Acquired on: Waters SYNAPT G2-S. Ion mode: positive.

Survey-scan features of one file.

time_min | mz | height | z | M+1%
1.08 | 214.058 | 1.8e2 | - | -
1.08 | 412.992 | 1.8e2 | - | -
1.08 | 229.903 | 1.7e2 | - | -
1.08 | 74.999 | 1.6e2 | - | -
1.08 | 203.947 | 1.6e2 | - | -
1.08 | 542.099 | 1.4e2 | - | -
1.08 | 357.911 | 1.3e2 | - | -
1.09 | 422.102 | 6.0e2 | - | -
1.09 | 227.958 | 5.6e2 | - | -
1.09 | 475.114 | 5.1e2 | - | -
1.09 | 578.133 | 4.9e2 | - | -
1.09 | 360.981 | 4.9e2 | - | -
1.09 | 387.065 | 4.2e2 | - | -
1.09 | 646.121 | 4.0e2 | - | -
1.09 | 344.009 | 3.8e2 | - | -
1.09 | 279.970 | 3.8e2 | - | -
1.09 | 161.047 | 3.4e2 | - | -
1.09 | 317.079 | 3.1e2 | - | -
1.09 | 176.956 | 3.1e2 | - | -
1.09 | 709.087 | 2.4e2 | - | -
1.09 | 226.958 | 2.4e2 | - | -
1.09 | 167.025 | 2.3e2 | - | -
1.09 | 672.050 | 2.3e2 | - | -
1.09 | 577.131 | 2.0e2 | - | -
1.09 | 525.123 | 1.9e2 | - | -
1.09 | 376.957 | 1.2e2 | - | -
1.10 | 283.043 | 6.1e2 | - | -
1.10 | 285.087 | 6.0e2 | - | -
1.10 | 629.147 | 4.4e2 | - | -
1.10 | 308.973 | 3.3e2 | - | -
1.10 | 647.123 | 3.2e2 | - | -
1.10 | 282.887 | 3.0e2 | - | -
1.10 | 199.967 | 2.9e2 | - | -
1.10 | 698.130 | 2.9e2 | - | -
1.10 | 474.113 | 2.9e2 | - | -
1.10 | 699.128 | 2.5e2 | - | -
1.10 | 383.992 | 2.3e2 | - | -
1.10 | 734.174 | 2.0e2 | - | -
1.10 | 193.957 | 2.0e2 | - | -
1.10 | 241.072 | 1.7e2 | - | -
1.11 | 595.107 | 3.4e2 | - | -
1.11 | 157.097 | 3.3e2 | - | -
1.11 | 253.888 | 2.2e2 | - | -
1.11 | 258.961 | 2.2e2 | - | -
1.11 | 543.098 | 2.1e2 | - | -
1.11 | 269.860 | 1.9e2 | - | -
1.11 | 464.001 | 1.9e2 | - | -
1.12 | 152.938 | 3.7e2 | - | -
1.12 | 657.078 | 2.8e2 | - | -
1.12 | 439.076 | 2.4e2 | - | -
1.12 | 735.164 | 2.3e2 | - | -
1.12 | 194.994 | 3.3e2 | - | -
1.14 | 202.918 | 2.6e2 | - | -
1.14 | 213.159 | 1.6e2 | - | -
1.14 | 202.886 | 1.5e2 | - | -
1.17 | 285.085 | 3.8e2 | - | -
1.17 | 94.960 | 2.4e2 | - | -
1.17 | 98.968 | 1.8e2 | - | -
1.17 | 103.951 | 1.6e2 | - | -
1.17 | 109.964 | 1.1e2 | - | -
1.18 | 223.896 | 2.5e2 | - | -
1.18 | 156.882 | 2.4e2 | - | -
1.18 | 98.964 | 2.3e2 | - | -
1.20 | 280.083 | 5.3e2 | - | -
1.20 | 141.976 | 2.6e2 | - | -
1.20 | 262.846 | 2.3e2 | - | -
1.20 | 197.120 | 1.8e2 | - | -
1.20 | 209.970 | 1.5e2 | - | -
1.21 | 116.971 | 2.0e2 | - | -
1.21 | 217.847 | 1.9e2 | - | -
1.21 | 120.005 | 1.6e2 | - | -
1.21 | 159.960 | 1.1e2 | - | -
1.21 | 98.979 | 1.1e2 | - | -
1.21 | 157.953 | 9.8e1 | - | -
1.23 | 156.954 | 6.1e2 | - | -
1.23 | 208.934 | 4.2e2 | - | -
1.23 | 131.923 | 2.6e2 | - | -
1.23 | 275.876 | 2.3e2 | - | -
1.23 | 181.977 | 2.1e2 | - | -
1.23 | 219.924 | 2.0e2 | - | -
1.23 | 149.898 | 1.8e2 | - | -
1.23 | 173.921 | 1.6e2 | - | -
1.23 | 309.921 | 1.6e2 | - | -
1.23 | 145.922 | 1.5e2 | - | -
1.23 | 183.914 | 1.3e2 | - | -
1.23 | 110.970 | 8.4e1 | - | -
1.24 | 158.954 | 5.8e2 | - | -
1.24 | 268.898 | 5.3e2 | - | -
1.24 | 218.917 | 4.7e2 | - | -
1.24 | 142.953 | 2.5e2 | - | -
1.24 | 166.951 | 2.5e2 | - | -
1.24 | 178.900 | 2.1e2 | - | -
1.24 | 197.902 | 1.9e2 | - | -
1.24 | 173.861 | 1.2e2 | - | -
1.26 | 139.981 | 6.1e2 | - | -
1.26 | 236.927 | 3.0e2 | - | -
1.26 | 101.959 | 1.7e2 | - | -
1.26 | 201.876 | 1.6e2 | - | -
1.26 | 193.899 | 1.5e2 | - | -
1.26 | 144.976 | 1.5e2 | - | -
